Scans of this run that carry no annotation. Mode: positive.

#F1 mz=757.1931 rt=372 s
184.0721 : 100

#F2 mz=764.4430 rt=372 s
623.5014 : 100, 579.5291 : 55, 581.5092 : 4, 705.4993 : 3, 184.0696 : 3, 313.2727 : 2, 575.5111 : 2, 575.4852 : 1, 327.2913 : 1

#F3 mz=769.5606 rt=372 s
758.5651 : 100, 184.0721 : 21, 721.4755 : 13, 759.5671 : 12, 597.4771 : 7, 502.3265 : 3, 759.5959 : 3, 722.4844 : 2, 597.5020 : 2, 575.4867 : 2, 146.9811 : 2, 598.4788 : 1, 575.5147 : 1, 760.5756 : 1, 759.1226 : 1

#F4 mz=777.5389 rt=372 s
777.5380 : 100, 502.3300 : 21, 478.3271 : 16, 575.4960 : 10, 649.4136 : 7, 758.5614 : 4, 737.4349 : 4, 637.4617 : 3, 649.9222 : 2, 503.3386 : 2, 637.9219 : 2, 184.0782 : 2, 775.5873 : 1, 509.2981 : 1, 576.5206 : 1, 502.2688 : 1, 479.3324 : 1, 738.4304 : 1, 478.2460 : 1, 162.9454 : 1, 772.5106 : 1, 419.2587 : 1

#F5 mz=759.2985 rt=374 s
184.0725 : 100, 185.0749 : 40, 757.1503 : 15, 124.9994 : 8, 497.3404 : 3, 86.0979 : 3, 496.3365 : 2

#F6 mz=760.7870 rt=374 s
184.0730 : 100, 185.0760 : 44, 186.0777 : 19, 758.1506 : 9, 124.9995 : 5, 86.0979 : 2

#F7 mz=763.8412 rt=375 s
579.5316 : 100, 184.0734 : 11, 623.5017 : 10, 186.0780 : 7, 185.0770 : 7, 704.4915 : 3, 327.2815 : 3, 187.0782 : 2, 340.2747 : 2, 580.5339 : 2, 512.2997 : 1, 448.2873 : 1, 761.1609 : 1

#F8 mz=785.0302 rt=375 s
184.0732 : 100, 185.0759 : 8, 124.9997 : 3, 783.0847 : 3, 785.0364 : 2, 782.0796 : 2, 86.0972 : 1

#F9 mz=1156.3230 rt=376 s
1156.3202 : 100, 785.5912 : 22, 784.5766 : 17, 758.5513 : 10, 579.5234 : 10, 806.5678 : 8, 759.5594 : 7, 784.6116 : 4, 1028.1689 : 4, 807.5488 : 3, 807.5968 : 3, 760.5605 : 3, 649.9224 : 3, 764.5526 : 3, 784.5420 : 2, 184.0694 : 2, 777.5523 : 1

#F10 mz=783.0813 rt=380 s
184.0725 : 100, 780.5502 : 74, 781.5527 : 51, 758.5576 : 23, 759.5548 : 20, 759.5815 : 15, 758.5848 : 9, 575.4932 : 8, 748.5207 : 8, 721.4739 : 8, 747.4845 : 7, 185.0747 : 6, 623.4890 : 6, 723.4847 : 6, 721.4901 : 6, 597.4724 : 5, 781.5055 : 5, 598.4971 : 4, 624.5212 : 4, 722.4747 : 4, 579.5058 : 4, 760.4919 : 3

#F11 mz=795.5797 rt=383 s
784.5815 : 100, 184.0722 : 21, 736.5015 : 16, 747.5003 : 10, 623.5024 : 10, 612.4996 : 9, 785.5853 : 9, 606.5447 : 5, 611.5026 : 4, 146.9794 : 3, 652.5502 : 2, 601.5291 : 2, 198.9727 : 2, 654.5618 : 2, 785.5425 : 2, 580.5433 : 2, 579.5342 : 1

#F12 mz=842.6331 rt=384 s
784.5815 : 100, 842.6291 : 21, 657.5651 : 11, 184.0724 : 11, 656.5647 : 2, 655.5657 : 1

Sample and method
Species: Homo sapiens
Study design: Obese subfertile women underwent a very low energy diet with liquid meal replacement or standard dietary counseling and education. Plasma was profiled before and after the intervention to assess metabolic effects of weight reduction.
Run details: material: plasma
Project: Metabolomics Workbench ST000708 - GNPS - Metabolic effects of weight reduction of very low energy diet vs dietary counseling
